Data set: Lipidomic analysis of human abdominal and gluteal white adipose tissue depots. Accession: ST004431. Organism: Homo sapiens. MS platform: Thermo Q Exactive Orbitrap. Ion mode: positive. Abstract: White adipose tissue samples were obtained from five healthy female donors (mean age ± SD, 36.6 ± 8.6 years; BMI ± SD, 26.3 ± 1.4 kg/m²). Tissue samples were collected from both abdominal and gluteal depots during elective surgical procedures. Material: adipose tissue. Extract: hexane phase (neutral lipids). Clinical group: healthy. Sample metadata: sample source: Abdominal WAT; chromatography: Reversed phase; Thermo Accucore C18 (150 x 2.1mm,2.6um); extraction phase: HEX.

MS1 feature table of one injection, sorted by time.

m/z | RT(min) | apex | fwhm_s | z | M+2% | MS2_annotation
300.2019 | 0.80 | 1.1e7 | 11 | - | - | C12H26O7 [M+NH4]+
283.1754 | 0.80 | 1.1e7 | 11 | - | - |
257.1628 | 0.80 | 1.0e7 | 8 | 1 | - |
344.2281 | 0.80 | 7.2e6 | 11 | - | - | C14H30O8 [M+NH4]+
388.2544 | 0.80 | 3.4e6 | 11 | 1 | - |
432.2809 | 0.80 | 2.1e6 | 11 | 1 | - |
305.1573 | 0.80 | 2.1e6 | 13 | - | - |
327.2016 | 0.80 | 1.8e6 | 11 | - | - | C14H30O8 [M+H]+
332.1683 | 0.85 | 7.2e6 | 8 | - | - |
264.1447 | 0.85 | 3.7e6 | 8 | - | - | C11H22NO6+
314.2177 | 0.85 | 3.4e6 | 11 | - | - |
328.1970 | 0.85 | 3.3e6 | 11 | - | - | C13H30NO8+
358.2440 | 0.85 | 2.5e6 | 11 | - | - |
284.1708 | 0.85 | 1.8e6 | 11 | - | - |
270.1915 | 0.85 | 1.6e6 | 11 | - | - |
251.1857 | 0.89 | 4.2e6 | 11 | 1 | 2 |
274.2743 | 1.03 | 4.8e7 | 11 | - | - |
552.4115 | 1.03 | 4.3e6 | 11 | 1 | 6 |
508.3853 | 1.03 | 4.3e6 | 11 | 1 | 6 | C26H54NO8+
596.4377 | 1.03 | 4.0e6 | 11 | 1 | 7 |
464.3590 | 1.03 | 3.4e6 | 11 | 1 | 3 |
272.2588 | 1.03 | 3.3e6 | 11 | 1 | - |
640.4640 | 1.03 | 3.2e6 | 11 | 1 | 8 |
406.2806 | 1.03 | 2.7e6 | 13 | 1 | 3 | C20H40NO7+
684.4902 | 1.03 | 2.5e6 | 14 | 1 | 8 |
290.2693 | 1.03 | 2.4e6 | 11 | 1 | - | C16H36NO3+
420.3326 | 1.03 | 2.0e6 | 11 | 1 | - |
300.2901 | 1.03 | 1.8e6 | 13 | 1 | - | C18H38NO2+
320.2070 | 1.39 | 5.2e6 | 8 | - | - | C15H30NO6+
325.1624 | 1.39 | 1.8e6 | 8 | - | - |
294.2067 | 1.48 | 7.0e7 | 11 | 1 | 2 | C17H28NO3+
322.2378 | 1.48 | 3.5e7 | 11 | 1 | 2 |
277.1802 | 1.48 | 8.0e6 | 11 | 1 | - | C17H25O3+
315.1360 | 1.48 | 3.1e6 | 11 | 1 | 8 |
308.2223 | 1.48 | 2.6e6 | 11 | 1 | - |
299.1619 | 1.48 | 2.5e6 | 11 | 1 | - |
267.1959 | 1.57 | 3.0e6 | 11 | 1 | - | C16H27O3+
301.1414 | 1.84 | 5.1e6 | 11 | 1 | - |
279.1595 | 1.84 | 3.0e6 | 11 | 1 | - | C16H23O4+
399.2513 | 1.89 | 5.0e6 | 11 | 1 | - | C18H40O7P+
502.3746 | 2.37 | 3.4e6 | 16 | 1 | 5 |
458.3483 | 2.42 | 3.9e6 | 16 | 1 | 5 |
414.3220 | 2.51 | 3.5e6 | 16 | 1 | 4 |
370.2956 | 2.55 | 2.0e6 | 16 | 1 | 3 | C21H40NO4+
343.2036 | 2.60 | 4.3e6 | 11 | 1 | - | C18H32O4P+
714.4694 | 3.35 | 6.6e6 | 11 | 1 | 11 |
719.4245 | 3.35 | 2.8e6 | 11 | 1 | 11 |
735.3984 | 3.35 | 2.5e6 | 11 | 1 | 14 |
674.4634 | 3.39 | 6.6e6 | 13 | 1 | 10 |
679.4185 | 3.39 | 2.0e6 | 13 | 1 | 11 |
315.2532 | 3.53 | 2.5e6 | 11 | 1 | - | Dibutyl sebacate, C18H34O4 [M+H]+
440.4104 | 3.75 | 1.2e7 | 19 | 1 | 5 | C27H54NO3+
404.3012 | 3.88 | 6.4e6 | 11 | 1 | - | C21H42NO6+
409.2564 | 3.88 | 3.3e6 | 11 | 1 | - |
432.3325 | 3.88 | 2.7e6 | 11 | 1 | - |
383.2045 | 4.19 | 4.1e6 | 512 | - | - |
406.2805 | 4.19 | 2.0e6 | 341 | 1 | - | C20H40NO7+
362.2981 | 4.90 | 2.1e6 | 13 | 2 | - |
637.4690 | 5.13 | 2.0e6 | 75 | 1 | - |
468.4417 | 5.17 | 1.4e7 | 14 | 1 | 6 |
615.4559 | 5.17 | 2.1e6 | 78 | 2 | - |
448.3215 | 5.22 | 2.3e6 | 11 | 1 | - |
284.2951 | 5.35 | 2.7e6 | 14 | 1 | - |
950.6363 | 5.44 | 3.0e6 | 8 | 1 | 20 |
527.4037 | 5.44 | 1.8e6 | 65 | 2 | - |
593.4429 | 5.49 | 2.1e6 | 75 | - | - |
391.2848 | 5.53 | 3.8e7 | 19 | 1 | - |
413.2668 | 5.53 | 2.4e7 | 32 | 1 | 4 |
436.3427 | 5.53 | 1.5e7 | 41 | 1 | 4 | C26H46NO4+
429.2407 | 5.53 | 4.6e6 | 46 | 1 | 5 |
571.4298 | 5.53 | 2.1e6 | 70 | 2 | - |
361.2224 | 5.58 | 3.1e6 | 518 | 1 | - | Tributyl citrate, C18H32O7 [M+H]+
549.4167 | 5.58 | 2.1e6 | 70 | 1 | - |
554.4787 | 5.67 | 3.9e6 | 16 | 1 | 8 | C33H64NO5+
371.3160 | 5.71 | 4.3e7 | 11 | 1 | 3 | Di(2-ethylhexyl) adipate, C22H42O4 [M+H]+
393.2978 | 5.71 | 3.1e7 | 11 | 1 | 3 |
416.3739 | 5.71 | 1.6e7 | 11 | 1 | 4 |
388.3427 | 5.71 | 7.0e6 | 11 | 1 | 4 | C22H46NO4+
409.2720 | 5.71 | 3.4e6 | 11 | 1 | - |
550.3899 | 5.76 | 1.7e6 | 8 | 1 | - |
368.4255 | 5.89 | 4.4e6 | 64 | 1 | 3 |
934.6411 | 5.98 | 2.5e7 | 8 | 1 | 21 |
955.5698 | 5.98 | 8.3e6 | 8 | 1 | 27 |
939.5960 | 5.98 | 8.0e6 | 8 | 1 | 21 |
962.6716 | 5.98 | 4.6e6 | 8 | 1 | 22 |
476.3296 | 6.07 | 1.8e6 | 54 | 1 | 6 |
504.3608 | 6.07 | 1.6e6 | 54 | 1 | 5 |
422.3996 | 6.16 | 6.1e6 | 13 | 1 | 5 | C27H52NO2+
441.2982 | 6.25 | 2.6e6 | 56 | 1 | 5 |
376.3143 | 6.25 | 1.9e6 | 16 | 2 | - |
419.3162 | 6.34 | 3.1e6 | 51 | 1 | 4 | C26H43O4+
503.3292 | 6.47 | 1.2e7 | 11 | 1 | 6 |
548.3872 | 6.47 | 4.7e6 | 11 | 1 | - |
520.3557 | 6.47 | 3.8e6 | 11 | 1 | - |
312.3265 | 6.69 | 1.8e6 | 16 | 1 | - |
488.3955 | 6.74 | 6.4e6 | 37 | - | - |
433.3320 | 6.83 | 2.6e6 | 32 | 1 | 4 |
455.3140 | 6.83 | 2.0e6 | 32 | 1 | 5 |
493.3508 | 6.87 | 3.7e6 | 37 | 1 | 5 |
516.4268 | 6.87 | 2.7e6 | 42 | 1 | - | C29H54O6 [M+NH4]+
489.3989 | 6.87 | 2.0e6 | 37 | - | - |
647.4231 | 7.09 | 1.7e6 | 11 | 1 | - |
492.4053 | 7.27 | 1.1e7 | 40 | 1 | 6 |
469.3295 | 7.31 | 2.3e7 | 37 | 1 | 5 |
485.3034 | 7.36 | 5.3e6 | 27 | 1 | 5 |
447.3475 | 7.62 | 2.7e7 | 40 | 1 | 5 |
461.3633 | 7.62 | 2.8e6 | 32 | 1 | - |
483.3452 | 7.75 | 3.0e6 | 35 | 1 | 5 |
516.4269 | 8.02 | 9.6e6 | 27 | 1 | 6 | C29H54O6 [M+NH4]+
521.3820 | 8.02 | 5.9e6 | 21 | 1 | 6 | C29H54O6 [M+Na]+
544.4580 | 8.02 | 2.9e6 | 24 | 1 | 6 | C31H58O6 [M+NH4]+
537.3560 | 8.02 | 1.8e6 | 21 | 1 | 8 |
429.3734 | 8.15 | 1.9e6 | 21 | 1 | 5 | C29H49O2+
531.4089 | 8.33 | 1.7e6 | 24 | 1 | 7 |
553.3911 | 8.33 | 1.7e6 | 21 | 1 | 5 |
950.8036 | 8.42 | 2.2e6 | 13 | 1 | 21 |
450.4314 | 8.46 | 4.2e6 | 13 | 1 | 5 | C29H56NO2+
1194.8212 | 8.64 | 4.7e6 | 11 | 1 | 34 |
544.4582 | 9.32 | 9.2e6 | 16 | 1 | 7 | C31H58O6 [M+NH4]+
549.4135 | 9.32 | 5.9e6 | 16 | 1 | 6 | C31H58O6 [M+Na]+
572.4893 | 9.32 | 2.2e6 | 19 | 1 | 8 |
565.3873 | 9.32 | 1.7e6 | 16 | 1 | 8 |
430.3807 | 9.49 | 3.9e6 | 13 | 1 | 5 |
452.3630 | 9.49 | 2.8e6 | 13 | 1 | 5 |
429.3734 | 9.49 | 1.7e6 | 16 | - | - | C29H49O2+
460.3342 | 9.67 | 1.9e6 | 11 | - | - |
385.3470 | 9.76 | 2.7e6 | 13 | 1 | - |
490.4263 | 10.38 | 3.3e6 | 16 | 1 | 6 | alpha-TOCHOPHERYL ACETATE, C31H52O3 [M+NH4]+
685.4350 | 10.60 | 7.1e7 | 16 | 1 | 11 |
708.5111 | 10.60 | 5.4e7 | 19 | 1 | 12 |
701.4091 | 10.60 | 1.1e7 | 21 | 1 | 15 |
726.4615 | 10.60 | 5.2e6 | 16 | 1 | 13 |
663.5128 | 10.60 | 2.6e6 | 13 | 1 | - |
572.4884 | 10.60 | 1.9e6 | 19 | 1 | 7 | TG 30:0, C33H62O6 [M+NH4]+
722.5298 | 10.60 | 1.6e6 | 16 | - | - |
663.4541 | 10.65 | 4.0e8 | 13 | 1 | 11 | Tris(2,4-di-tert-butylphenyl)phosphate, C42H63O4P [M+H]+
680.4800 | 10.65 | 3.0e8 | 13 | 1 | 11 |
723.5101 | 10.65 | 1.6e7 | 13 | 1 | 14 |
694.4954 | 10.65 | 7.1e6 | 19 | 1 | 13 |
764.5733 | 10.65 | 3.7e6 | 13 | 1 | 16 |
610.1844 | 10.69 | 6.4e6 | 16 | 1 | 37 |
537.3956 | 11.09 | 1.8e7 | 13 | 1 | 4 |
532.4405 | 11.09 | 8.6e6 | 13 | 1 | 4 |
560.4714 | 11.09 | 3.1e6 | 13 | 1 | 5 |
515.4136 | 11.09 | 2.7e6 | 13 | - | - |
553.3696 | 11.09 | 2.4e6 | 13 | 1 | 10 |
684.2038 | 11.77 | 9.7e6 | 14 | 1 | 47 |
537.5363 | 11.77 | 8.8e6 | 16 | 1 | 7 |
559.5181 | 11.77 | 5.8e6 | 16 | 1 | 7 |
717.3874 | 11.99 | 2.7e6 | 13 | 1 | 17 |
679.4316 | 12.04 | 1.0e7 | 13 | 1 | 12 |
724.4894 | 12.04 | 4.9e6 | 13 | 1 | 13 |
589.4811 | 12.04 | 3.5e6 | 13 | 1 | 9 | C35H66O5 [M+Na]+
584.5258 | 12.04 | 2.6e6 | 13 | 1 | 7 | DG 32:1, C35H66O5 [M+NH4]+
563.4655 | 12.13 | 1.8e6 | 13 | 1 | - |
383.2044 | 12.17 | 3.4e6 | 387 | - | - |
636.5571 | 12.22 | 9.6e6 | 11 | 1 | 10 | DG 36:3, C39H70O5 [M+NH4]+
641.5122 | 12.22 | 6.0e6 | 11 | 1 | 10 |
610.5416 | 12.31 | 1.0e7 | 11 | 1 | 9 |
615.4967 | 12.31 | 8.5e6 | 11 | 1 | 9 |
624.2370 | 12.35 | 7.7e6 | 13 | 1 | 40 |
548.5046 | 12.97 | 3.7e7 | 11 | 1 | 8 |
569.4337 | 12.97 | 1.2e7 | 16 | 1 | 9 |
553.4597 | 12.97 | 3.3e6 | 16 | 1 | 8 |
576.5355 | 12.97 | 3.2e6 | 13 | 1 | 9 |
475.4152 | 12.97 | 2.7e6 | 11 | 1 | - |
758.2225 | 13.02 | 7.4e6 | 13 | 1 | 55 |
565.5674 | 13.37 | 1.6e7 | 13 | 1 | 8 |
638.5724 | 13.37 | 1.6e7 | 13 | 1 | 10 | DG 36:2, C39H72O5 [M+NH4]+
643.5275 | 13.37 | 1.3e7 | 13 | 1 | 9 | C39H72NaO5+
587.5492 | 13.37 | 7.1e6 | 13 | 1 | 8 |
659.5014 | 13.37 | 2.1e6 | 13 | 1 | - | C39H72KO5+
610.6253 | 13.37 | 1.9e6 | 13 | 1 | 10 |
662.5720 | 13.46 | 2.0e6 | 11 | 1 | 23 | DG 38:4, C41H72O5 [M+NH4]+
628.5520 | 13.46 | 1.6e6 | 32 | 1 | 9 | TG 34:0, C37H70O6 [M+NH4]+
617.5121 | 13.50 | 2.3e7 | 11 | 1 | 9 | C37H70NaO5+
612.5571 | 13.50 | 1.8e7 | 11 | 1 | 9 | DG 34:1, C37H70O5 [M+NH4]+
633.4857 | 13.50 | 3.4e6 | 11 | 1 | - | C37H70KO5+
698.2558 | 13.59 | 1.4e7 | 14 | 1 | 50 |
591.4968 | 13.64 | 2.5e6 | 14 | 1 | 7 |
391.2846 | 13.82 | 5.4e6 | 399 | 1 | - |
654.5678 | 14.00 | 4.3e6 | 19 | 1 | 10 | TG 36:1, C39H72O6 [M+NH4]+
659.5232 | 14.00 | 2.7e6 | 13 | 1 | 10 |
711.5541 | 14.09 | 1.9e6 | 16 | 1 | 13 | C43H76NaO6+
832.2408 | 14.13 | 4.8e6 | 13 | 1 | 60 |
706.5984 | 14.13 | 3.1e6 | 13 | 1 | 29 | TG 40:3, C43H76O6 [M+NH4]+
628.5522 | 14.13 | 2.5e6 | 13 | 1 | 9 | TG 34:0, C37H70O6 [M+NH4]+
647.4595 | 14.22 | 1.6e8 | 11 | 1 | 11 |
680.5823 | 14.22 | 8.6e6 | 11 | 1 | 11 | C41H78NO6+
685.5377 | 14.22 | 3.3e6 | 14 | 1 | 11 |
772.2747 | 14.76 | 1.1e7 | 13 | 1 | 61 |
656.5830 | 14.85 | 3.9e6 | 19 | 1 | 10 | TG 36:0, C39H74O6 [M+NH4]+
661.5390 | 14.85 | 2.6e6 | 19 | 1 | 11 | C39H74NaO6+
593.5989 | 14.94 | 5.9e6 | 13 | 1 | 9 |
615.5807 | 14.94 | 3.1e6 | 16 | 1 | 9 |
645.5437 | 14.94 | 3.0e6 | 11 | 1 | 10 |
640.5884 | 14.94 | 2.8e6 | 11 | 1 | 10 | DG 36:1, C39H74O5 [M+NH4]+
906.2603 | 15.16 | 2.7e6 | 13 | 1 | 75 |
708.6144 | 15.25 | 1.1e7 | 19 | 1 | - | TG 40:2, C43H78O6 [M+NH4]+
713.5696 | 15.25 | 6.9e6 | 29 | 1 | 11 | C43H78NaO6+
734.6299 | 15.25 | 4.5e6 | 21 | 1 | - | TG 42:3, C45H80O6 [M+NH4]+
739.5852 | 15.25 | 2.9e6 | 21 | 1 | 13 |
760.6456 | 15.30 | 1.6e6 | 32 | 1 | - | TG 44:4, C47H82O6 [M+NH4]+
606.6191 | 15.34 | 4.7e6 | 11 | 1 | 9 | C40H80NO2+
628.6011 | 15.34 | 1.6e6 | 13 | 1 | - | C40H79NNaO2+
682.5988 | 15.39 | 2.1e7 | 13 | 1 | 11 | TG 38:1, C41H76O6 [M+NH4]+
687.5539 | 15.39 | 1.2e7 | 13 | 1 | 11 | C41H76O6 [M+Na]+
710.6266 | 15.39 | 2.5e6 | 16 | 1 | 12 |
703.5280 | 15.39 | 2.4e6 | 13 | 1 | 15 |
656.5834 | 15.56 | 2.6e6 | 13 | 1 | - | C39H74O6 [M+NH4]+
846.2935 | 15.83 | 6.7e6 | 13 | 1 | 68 |
413.2667 | 15.87 | 4.0e6 | 202 | - | - |
980.2784 | 16.05 | 2.5e6 | 13 | 1 | 86 |
710.6299 | 16.10 | 2.7e7 | 35 | 1 | 15 | TG 40:1, C43H80O6 [M+NH4]+
715.5850 | 16.10 | 1.5e7 | 19 | 1 | 13 | C43H80O6 [M+Na]+
731.5589 | 16.10 | 3.1e6 | 19 | 1 | 16 |
705.5435 | 16.14 | 1.9e6 | 16 | 1 | 15 |
684.6142 | 16.19 | 2.2e7 | 16 | 1 | 11 | TG 38:0, C41H78O6 [M+NH4]+
689.5694 | 16.19 | 1.0e7 | 16 | 1 | 12 | C41H78NaO6+
862.7495 | 16.19 | 4.5e6 | 41 | 1 | - | C53H100NO7+
867.7047 | 16.19 | 3.7e6 | 22 | 1 | - |
736.6453 | 16.23 | 4.1e7 | 24 | 1 | 16 |
741.6004 | 16.23 | 1.8e7 | 24 | 1 | 13 |
757.5745 | 16.23 | 3.8e6 | 24 | 1 | 18 |
919.7362 | 16.23 | 3.0e6 | 38 | 1 | - |
764.6712 | 16.28 | 5.0e6 | 38 | 1 | 10 |
914.7806 | 16.28 | 4.0e6 | 19 | 1 | - |
836.7337 | 16.28 | 3.0e6 | 19 | 1 | - |
841.6888 | 16.28 | 2.4e6 | 19 | 1 | 24 |
888.7652 | 16.37 | 6.7e6 | 30 | 1 | - | C55H102NO7+
893.7204 | 16.37 | 5.3e6 | 30 | 1 | - | C55H98NaO7+
798.6605 | 16.46 | 2.2e6 | 14 | 1 | 22 | C50H88NO6+
788.6764 | 16.50 | 2.1e7 | 22 | 1 | 19 | TG 46:4, C49H86O6 [M+NH4]+
793.6316 | 16.50 | 9.8e6 | 19 | 1 | 17 |
809.6061 | 16.50 | 2.3e6 | 19 | 1 | 19 |
762.6611 | 16.59 | 3.1e7 | 16 | 1 | - | TG 44:3, C47H84O6 [M+NH4]+
767.6162 | 16.59 | 1.4e7 | 16 | 1 | 15 | C47H84NaO6+
783.5906 | 16.59 | 2.9e6 | 19 | 1 | 17 |
634.6501 | 16.59 | 2.8e6 | 14 | 1 | 12 | C42H84NO2+
838.6920 | 16.59 | 1.7e6 | 16 | 1 | - |
814.6920 | 16.64 | 2.2e7 | 16 | 1 | 19 | TG 48:5, C51H88O6 [M+NH4]+
819.6472 | 16.64 | 1.0e7 | 16 | 1 | 17 | C51H88NaO6+
835.6217 | 16.64 | 2.3e6 | 16 | 1 | 19 |
812.6768 | 16.69 | 3.7e6 | 14 | 1 | - | TG 48:6, C51H86O6 [M+NH4]+
864.7082 | 16.69 | 1.8e6 | 14 | 1 | - |
920.3117 | 16.73 | 5.2e6 | 14 | 1 | 79 |
724.6456 | 16.73 | 4.7e6 | 22 | 1 | 13 | TG 41:1, C44H82O6 [M+NH4]+
817.6322 | 16.73 | 1.9e6 | 14 | 1 | - | C51H86O6 [M+Na]+
729.6009 | 16.78 | 2.5e6 | 22 | 1 | 12 |
698.6300 | 16.82 | 3.1e6 | 16 | 1 | 12 | C42H84NO6+
703.5853 | 16.82 | 1.7e6 | 16 | 1 | 12 | C42H80NaO6+
750.6613 | 16.91 | 4.3e6 | 35 | 1 | - | TG 43:2, C46H84O6 [M+NH4]+
755.6167 | 16.91 | 2.4e6 | 30 | 1 | 14 | C46H84O6 [M+Na]+
1054.2982 | 16.91 | 2.2e6 | 14 | 1 | 99 |
699.5965 | 17.05 | 4.5e6 | 11 | 1 | 11 |
869.7197 | 17.05 | 3.6e6 | 40 | 1 | - | C53H98NaO7+
897.6945 | 17.05 | 2.9e6 | 19 | 1 | 23 |
721.5784 | 17.05 | 2.9e6 | 14 | 1 | 11 |
840.7077 | 17.14 | 9.7e6 | 38 | 1 | - | TG 50:6, C53H90O6 [M+NH4]+
845.6634 | 17.14 | 4.4e6 | 24 | 1 | - |
916.7961 | 17.18 | 1.3e7 | 19 | 1 | - |
921.7511 | 17.18 | 9.3e6 | 16 | 1 | - |
776.6764 | 17.18 | 3.4e6 | 46 | 1 | - | TG 45:3, C48H86O6 [M+NH4]+
838.7486 | 17.18 | 2.6e6 | 27 | 1 | 23 |
802.6908 | 17.18 | 2.4e6 | 40 | 1 | - | TG 47:4, C50H88O6 [M+NH4]+
843.7054 | 17.18 | 1.7e6 | 16 | 1 | - |
743.6163 | 17.27 | 3.6e7 | 19 | 1 | 14 |
895.7358 | 17.27 | 1.3e7 | 19 | 1 | 25 |
759.5901 | 17.27 | 6.3e6 | 16 | 1 | 16 |
521.4571 | 17.27 | 1.7e6 | 19 | 1 | - | C33H62O5 [M+H-H2O]+
738.6613 | 17.32 | 2.1e8 | 19 | 1 | 13 | TG 42:1, C45H84O6 [M+NH4]+
890.7806 | 17.32 | 3.2e7 | 16 | 1 | - | C55H100O7 [M+NH4]+
911.7104 | 17.32 | 1.7e6 | 19 | 1 | - |
790.6918 | 17.36 | 2.3e8 | 16 | 1 | 17 | TG 46:3, C49H88O6 [M+NH4]+
795.6468 | 17.36 | 2.9e7 | 19 | 1 | 17 | C49H88O6 [M+Na]+
811.6224 | 17.36 | 5.9e6 | 16 | 1 | 19 |
826.6907 | 17.36 | 2.3e6 | 13 | 1 | - |
717.6005 | 17.41 | 1.4e7 | 16 | 1 | 11 | C43H82O6 [M+Na]+
467.4098 | 17.41 | 2.6e6 | 16 | 1 | - | C29H55O4+
733.5746 | 17.41 | 2.0e6 | 16 | 1 | 15 |
495.4414 | 17.41 | 1.7e6 | 11 | 1 | - | C31H60O5 [M+H-H2O]+
764.6766 | 17.45 | 2.6e8 | 21 | 1 | 16 |
712.6455 | 17.45 | 1.2e8 | 16 | 1 | 12 | TG 40:0, C43H82O6 [M+NH4]+
769.6316 | 17.45 | 2.9e7 | 32 | 1 | 15 |
864.7648 | 17.45 | 9.6e6 | 29 | 1 | - | C53H102NO7+
785.6064 | 17.45 | 5.5e6 | 32 | 1 | 18 |
800.6760 | 17.49 | 8.6e6 | 13 | 1 | - | C50H90NO6+
816.7077 | 17.58 | 2.0e8 | 26 | 1 | 17 |
821.6628 | 17.58 | 2.9e7 | 24 | 1 | 17 |
837.6379 | 17.58 | 6.1e6 | 26 | 1 | 20 |
994.3296 | 17.58 | 3.6e6 | 11 | 1 | 80 |
880.7169 | 17.63 | 1.7e7 | 11 | 1 | 24 |
885.6706 | 17.63 | 2.2e6 | 11 | 1 | - |
866.7237 | 17.71 | 1.3e7 | 19 | 1 | - | TG 52:7, C55H92O6 [M+NH4]+
871.6814 | 17.71 | 2.3e6 | 19 | 1 | - | C55H92NaO6+
1128.3162 | 17.71 | 2.1e6 | 13 | 1 | - |
842.7234 | 17.76 | 1.3e8 | 24 | 1 | - | TG 50:5, C53H92O6 [M+NH4]+
868.7392 | 17.76 | 7.2e7 | 45 | 1 | - |
847.6785 | 17.80 | 1.9e7 | 27 | 1 | - |
892.7391 | 17.80 | 1.3e7 | 16 | 1 | - | TG 54:8, C57H94O6 [M+NH4]+
863.6528 | 17.80 | 4.0e6 | 40 | 1 | - |
894.7549 | 17.85 | 9.7e7 | 24 | 1 | 20 |
840.7082 | 17.85 | 2.3e7 | 13 | 1 | - | TG 50:6, C53H90O6 [M+NH4]+
845.6638 | 17.85 | 3.7e6 | 13 | 1 | - |
897.6934 | 17.85 | 2.0e6 | 16 | 1 | - |
752.6770 | 17.89 | 3.5e7 | 19 | 1 | 15 | TG 43:1, C46H86O6 [M+NH4]+
804.7083 | 17.93 | 2.8e7 | 21 | 1 | - | TG 47:3, C50H90O6 [M+NH4]+
899.7099 | 17.93 | 1.7e7 | 27 | 1 | 21 |
757.6324 | 17.93 | 6.7e6 | 16 | 1 | 14 |
920.8229 | 17.93 | 5.4e6 | 56 | 1 | - |
915.6839 | 17.93 | 3.9e6 | 27 | 1 | - |
778.6928 | 17.98 | 3.6e7 | 29 | 1 | 16 | TG 45:2, C48H88O6 [M+NH4]+
944.7704 | 17.98 | 6.9e6 | 21 | 1 | - | TG 58:10, C61H98O6 [M+NH4]+
923.7704 | 17.98 | 6.2e6 | 40 | 1 | 37 |
809.6638 | 17.98 | 5.8e6 | 21 | 1 | 17 |
726.6615 | 18.02 | 2.0e7 | 16 | 1 | 14 | TG 41:0, C44H84O6 [M+NH4]+
783.6480 | 18.02 | 7.6e6 | 24 | 1 | 15 | C48H88O6 [M+Na]+
731.6169 | 18.02 | 4.4e6 | 16 | 1 | 13 |
873.6944 | 18.07 | 1.5e7 | 40 | 1 | 21 |
894.8056 | 18.07 | 5.9e6 | 24 | 1 | 16 |
889.6687 | 18.07 | 3.3e6 | 37 | 1 | - |
897.7568 | 18.11 | 8.7e6 | 29 | 1 | 30 | C55H102NaO7+
918.7552 | 18.16 | 8.0e6 | 16 | 1 | - | C59H100NO6+
835.6793 | 18.16 | 2.8e6 | 27 | 1 | 19 | C52H92O6 [M+Na]+
830.7235 | 18.20 | 1.5e7 | 32 | 1 | - | TG 49:4, C52H92O6 [M+NH4]+
925.7248 | 18.20 | 2.9e6 | 27 | 1 | 43 |
880.7391 | 18.25 | 1.7e6 | 29 | 1 | - |
797.6630 | 18.29 | 4.5e7 | 13 | 1 | 15 |
813.6375 | 18.29 | 7.7e6 | 13 | 1 | 19 |
882.7537 | 18.29 | 7.5e6 | 18 | 1 | - | TG 53:6, C56H96O6 [M+NH4]+
866.7789 | 18.29 | 4.2e6 | 21 | 1 | 19 |
862.7487 | 18.29 | 2.2e6 | 16 | 1 | - |
856.7388 | 18.33 | 1.6e7 | 16 | 1 | - | TG 51:5, C54H94O6 [M+NH4]+
796.7193 | 18.33 | 4.1e6 | 29 | - | - |
792.6473 | 18.33 | 3.5e6 | 32 | - | - |
865.6540 | 18.33 | 2.5e6 | 11 | - | - |
792.6105 | 18.33 | 1.7e6 | 29 | - | - |
836.7320 | 18.38 | 4.0e6 | 16 | 1 | 26 |
787.6230 | 18.38 | 3.7e6 | 16 | 1 | 22 |
854.7246 | 18.38 | 1.8e6 | 13 | 1 | - | TG 51:6, C54H92O6 [M+NH4]+
818.7235 | 18.42 | 1.1e9 | 18 | 1 | 17 |
823.6781 | 18.42 | 3.9e7 | 24 | 1 | 17 |
771.6475 | 18.42 | 2.6e7 | 18 | 1 | 17 | C47H88O6 [M+Na]+
918.8117 | 18.42 | 1.7e7 | 21 | 1 | - |
521.4569 | 18.42 | 6.5e6 | 18 | 1 | - | C33H62O5 [M+H-H2O]+
839.6528 | 18.42 | 6.1e6 | 24 | 1 | 23 |
766.7654 | 18.42 | 4.8e6 | 16 | 1 | - |
549.4890 | 18.42 | 3.8e6 | 13 | 1 | - |
766.7508 | 18.42 | 3.0e6 | 16 | 1 | - |
891.6667 | 18.42 | 2.7e6 | 21 | - | - |
766.7864 | 18.42 | 1.7e6 | 16 | 1 | - |
766.6926 | 18.47 | 7.1e8 | 16 | 1 | 14 | TG 44:1, C47H88O6 [M+NH4]+
493.4253 | 18.47 | 3.8e6 | 21 | 1 | - | C31H57O4+
818.6200 | 18.47 | 2.6e6 | 18 | 1 | - |
906.8078 | 18.47 | 1.8e6 | 16 | 1 | - |
601.5206 | 18.47 | 1.8e6 | 13 | 1 | - | C39H70O5 [M+H-H2O]+
495.4414 | 18.55 | 5.8e6 | 13 | 1 | - | C31H59O4+
792.6321 | 18.55 | 5.5e6 | 29 | 1 | - |
792.7693 | 18.55 | 4.2e6 | 13 | 1 | - |
467.4100 | 18.55 | 4.0e6 | 24 | 1 | - | C29H55O4+
547.4722 | 18.55 | 3.0e6 | 26 | 1 | - | C35H63O4+
519.4408 | 18.55 | 3.0e6 | 24 | 1 | - |
792.8066 | 18.55 | 2.0e6 | 26 | - | - |
792.7083 | 18.60 | 8.0e8 | 29 | 1 | 16 | TG 46:2, C49H90O6 [M+NH4]+
740.6769 | 18.60 | 2.8e8 | 13 | 1 | 13 |
892.7965 | 18.60 | 1.8e7 | 18 | 1 | - | C55H106NO7+
523.4724 | 18.60 | 3.0e6 | 13 | 1 | - |
844.8067 | 18.60 | 2.6e6 | 37 | - | - |
575.5046 | 18.60 | 2.4e6 | 16 | 1 | - | C37H67O4+
745.6318 | 18.64 | 9.9e6 | 16 | 1 | 13 |
944.7691 | 18.64 | 2.3e6 | 10 | 1 | - | C61H102NO6+
587.5537 | 18.68 | 2.1e6 | 13 | - | - |
844.6550 | 18.73 | 4.3e6 | 34 | 1 | - |
914.7808 | 18.73 | 1.9e6 | 31 | 1 | - | C55H105NNaO7+
896.7701 | 18.77 | 7.2e8 | 16 | 1 | 21 | TG 54:6, C57H98O6 [M+NH4]+
844.7390 | 18.77 | 5.9e8 | 34 | 1 | 18 | TG 50:4, C53H94O6 [M+NH4]+
901.7248 | 18.77 | 2.9e7 | 16 | 1 | 22 | C57H98O6 [M+Na]+
849.6942 | 18.77 | 2.5e7 | 39 | 1 | - | C53H94NaO6+
917.7009 | 18.77 | 4.9e6 | 16 | 1 | 26 |
865.6674 | 18.77 | 4.2e6 | 29 | 1 | 22 |
969.7167 | 18.77 | 1.8e6 | 18 | 1 | - |
867.7877 | 18.77 | 1.8e6 | 18 | - | - |
894.7549 | 18.81 | 5.9e7 | 23 | 1 | - |
946.7858 | 18.81 | 4.4e7 | 13 | 1 | - |
888.7660 | 18.81 | 4.2e6 | 18 | 1 | - | C55H98O7 [M+NH4]+
899.7124 | 18.81 | 2.9e6 | 13 | 1 | - |
951.7382 | 18.81 | 1.8e6 | 16 | 1 | - |
870.7550 | 18.90 | 7.4e8 | 18 | 1 | 20 | TG 52:5, C55H96O6 [M+NH4]+
752.6740 | 18.90 | 1.8e6 | 16 | 1 | - | TG 43:1, C46H86O6 [M+NH4]+
868.7394 | 18.94 | 4.8e7 | 13 | 1 | - | TG 52:6, C55H94O6 [M+NH4]+
875.7097 | 18.94 | 3.3e7 | 21 | 1 | - | C55H96O6 [M+Na]+
891.6849 | 18.94 | 5.6e6 | 26 | 1 | - |
943.6979 | 18.94 | 2.0e6 | 16 | 1 | - |
920.7702 | 18.99 | 9.5e7 | 13 | 1 | - |
925.7243 | 18.99 | 4.8e6 | 16 | 1 | - |
873.6984 | 18.99 | 2.7e6 | 10 | 1 | - |
972.7992 | 18.99 | 2.6e6 | 21 | 1 | - | C63H106NO6+
832.7397 | 19.03 | 1.4e8 | 18 | 1 | 18 | TG 49:3, C52H94O6 [M+NH4]+
780.7085 | 19.03 | 1.3e8 | 16 | 1 | 15 | TG 45:1, C48H90O6 [M+NH4]+
785.6630 | 19.03 | 8.3e6 | 16 | 1 | 18 | C48H90NaO6+
